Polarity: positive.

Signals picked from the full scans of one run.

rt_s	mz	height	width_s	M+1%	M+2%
869	672.522	4.4e1	14	-	-
869	648.623	3.7e1	4	-	-
869	425.391	3.6e1	8	-	-
869	533.488	3.6e1	6	-	-
870	536.517	6.4e1	4	-	-
870	608.606	4.6e1	5	-	-
870	463.407	4.2e1	13	-	-
870	366.323	4.9e1	9	-	-
870	396.342	4.9e1	9	-	-
870	530.467	4.7e1	5	-	-
870	145.963	4.1e1	7	-	-
870	620.617	4.0e1	4	-	-
870	434.374	3.8e1	9	-	-
871	480.453	8.2e1	9	-	-
871	490.443	7.7e1	8	-	-
871	702.534	7.3e1	21	-	-
871	576.546	6.3e1	14	-	-
871	401.292	4.2e1	8	-	-
871	565.549	3.7e1	6	-	-
871	521.490	3.5e1	4	-	-
871	410.356	6.5e1	4	-	-
871	504.452	6.1e1	15	-	-
871	556.450	5.4e1	6	-	-
871	439.410	4.6e1	4	-	-
871	616.461	3.7e1	5	-	-
871	500.420	3.7e1	5	-	-
871	144.987	3.6e1	9	-	-
872	528.427	8.9e1	11	-	-
872	504.458	6.8e1	5	-	-
872	592.579	5.6e1	5	-	-
872	520.489	5.5e1	8	-	-
872	477.420	4.8e1	8	-	-
872	527.441	4.6e1	6	-	-
872	538.522	6.3e1	6	-	-
872	572.445	5.6e1	4	-	-
872	474.408	4.9e1	4	-	-
872	445.325	4.5e1	6	-	-
872	568.576	3.9e1	9	-	-
872	790.591	3.9e1	7	-	-
872	507.470	3.8e1	5	-	-
873	574.527	4.9e1	5	-	-
873	149.958	3.9e1	12	-	-
873	532.478	6.0e1	8	-	-
873	560.506	5.7e1	2	-	-
873	594.598	4.9e1	4	-	-
873	596.600	4.3e1	8	-	-
873	367.197	4.1e1	10	-	-
873	401.299	3.6e1	4	-	-
874	506.473	7.2e1	17	-	-
874	508.487	7.1e1	10	-	-
874	380.335	4.2e1	8	-	-
874	588.550	3.9e1	2	-	-
874	245.890	3.8e1	4	-	-
874	411.368	4.0e1	5	-	-
875	571.474	6.6e1	11	-	-
875	426.414	6.0e1	14	-	-
875	562.526	6.0e1	4	-	-
875	408.367	6.0e1	15	-	-
875	526.535	4.9e1	6	-	-
875	558.486	4.8e1	5	-	-
875	448.392	5.0e1	28	-	-
875	284.918	5.0e1	4	-	-
875	456.453	4.4e1	5	-	-
876	498.403	6.5e1	12	-	-
876	608.612	5.8e1	10	-	-
876	442.440	5.4e1	15	-	-
876	481.455	5.2e1	9	-	-
876	530.460	5.0e1	4	-	-
876	421.352	4.4e1	14	-	-
876	543.449	4.1e1	8	-	-
876	590.564	6.7e1	15	-	-
876	436.397	6.6e1	6	-	-
876	489.422	5.3e1	9	-	-
876	544.487	4.8e1	7	-	-
876	379.305	4.6e1	4	-	-
876	412.395	4.0e1	13	-	-
877	746.562	5.7e1	11	-	-
877	517.449	4.4e1	13	-	-
877	593.575	4.1e1	3	-	-
877	149.026	3.8e1	10	-	-
877	703.537	3.6e1	13	-	-
877	462.408	6.7e1	31	-	-
877	556.459	6.0e1	4	-	-
877	615.507	5.2e1	8	-	-
877	485.388	5.1e1	11	-	-
877	428.423	4.7e1	11	-	-
877	622.628	4.4e1	5	-	-
877	447.364	3.6e1	7	-	-
877	790.592	3.5e1	5	81	-
878	503.441	4.4e1	7	-	-
878	437.380	4.2e1	6	-	-
878	486.399	4.0e1	5	-	-
878	624.637	3.8e1	8	-	-
878	642.576	3.6e1	5	-	-
878	584.489	6.8e1	17	-	-
878	634.621	5.6e1	12	-	-
878	460.392	3.6e1	4	-	-
879	527.439	6.0e1	4	-	-
879	467.446	5.3e1	7	-	-
879	551.534	4.2e1	5	-	-
879	409.367	4.0e1	16	-	-
879	441.427	3.8e1	4	-	-
879	648.640	3.7e1	13	-	-
879	547.501	3.5e1	3	-	-
879	256.268	1.1e2	13	-	-
879	448.398	4.4e1	4	-	-
879	500.419	4.4e1	4	-	-
879	581.589	3.9e1	18	-	-
880	507.469	5.8e1	5	-	-
880	477.425	5.5e1	10	-	-
880	158.968	4.0e1	14	-	-
880	554.458	3.9e1	10	-	-
880	468.455	1.2e2	7	-	-
880	498.409	8.1e1	4	-	-
880	396.349	6.3e1	6	-	-
880	530.468	5.9e1	10	-	-
880	632.610	5.7e1	9	-	-
880	439.403	5.5e1	11	-	-
880	602.552	5.3e1	3	-	-
880	610.604	4.2e1	3	-	-
880	593.592	3.5e1	3	-	-
881	454.439	1.2e2	13	-	-
881	574.531	7.3e1	9	-	-
881	592.570	6.9e1	10	-	-
881	600.509	6.1e1	3	-	-
881	113.969	3.6e1	17	-	-
881	637.302	7.5e1	5	46	-
881	512.418	6.3e1	6	-	-
881	529.432	5.6e1	7	-	-
881	401.291	4.1e1	13	-	-
882	494.467	1.0e2	6	-	-
882	608.615	6.7e1	4	-	-
882	442.445	5.9e1	7	-	-
882	474.411	5.0e1	9	-	-
882	379.308	4.9e1	8	-	-
882	540.549	4.4e1	15	-	-
882	313.910	4.0e1	4	-	-
882	241.890	3.9e1	12	-	-
882	144.990	3.5e1	4	-	-
882	514.443	5.2e1	12	-	-
882	144.988	4.9e1	16	-	-
882	411.362	4.3e1	18	-	-
883	450.414	9.2e1	5	-	-
883	542.444	7.0e1	3	-	-
883	505.457	6.1e1	14	-	-
883	366.327	5.4e1	17	-	-
883	537.521	4.7e1	6	-	-
883	525.521	4.1e1	9	-	-
883	466.439	1.5e2	22	-	-
883	566.564	8.5e1	10	-	-
883	491.441	5.4e1	14	-	-
883	443.336	3.7e1	8	-	-
883	607.594	3.6e1	5	-	-
884	454.431	1.4e2	3	-	-
884	223.994	1.2e2	65	-	-
884	456.458	7.1e1	15	-	-
884	481.459	6.9e1	7	-	-
884	588.544	6.4e1	5	-	-
884	284.912	5.4e1	2	-	-
884	660.637	4.1e1	11	-	-
884	545.488	3.6e1	4	-	-
884	520.484	9.2e1	14	-	-
884	532.484	7.9e1	6	-	-
884	440.357	7.5e1	10	-	-
884	554.556	5.2e1	9	-	-
884	577.559	3.7e1	8	-	-
884	790.580	3.5e1	6	-	-
885	186.987	9.3e1	18	-	-
885	548.517	8.8e1	13	-	-
885	586.505	7.5e1	5	-	-
885	563.537	4.7e1	5	-	-
885	435.375	3.9e1	9	-	-
885	540.444	5.9e1	22	-	-
885	455.440	5.5e1	15	-	-
885	495.475	4.8e1	3	-	-
885	746.550	4.7e1	5	-	-
885	644.609	4.5e1	4	-	-
886	576.551	7.9e1	5	-	-
886	510.503	7.6e1	17	-	-
886	571.468	6.5e1	7	-	-
886	451.405	6.5e1	5	-	-
886	517.452	4.7e1	3	-	-
886	271.289	4.4e1	5	-	-
886	635.619	3.5e1	6	-	-
886	566.567	8.2e1	4	-	-
886	141.989	8.1e1	47	-	-
886	598.511	5.3e1	6	-	-
886	335.286	4.9e1	5	-	-
886	582.593	4.5e1	5	-	-
886	553.551	4.2e1	7	-	-
887	438.397	1.1e2	3	-	-
887	488.425	7.3e1	20	-	-
887	540.558	5.3e1	7	-	-
887	564.547	9.5e1	21	-	-
887	481.453	7.7e1	3	-	-
887	602.569	6.1e1	7	56	-
887	517.445	4.7e1	3	-	-
887	443.343	4.6e1	7	-	-
887	662.646	4.1e1	5	-	-
887	526.537	3.9e1	8	-	-
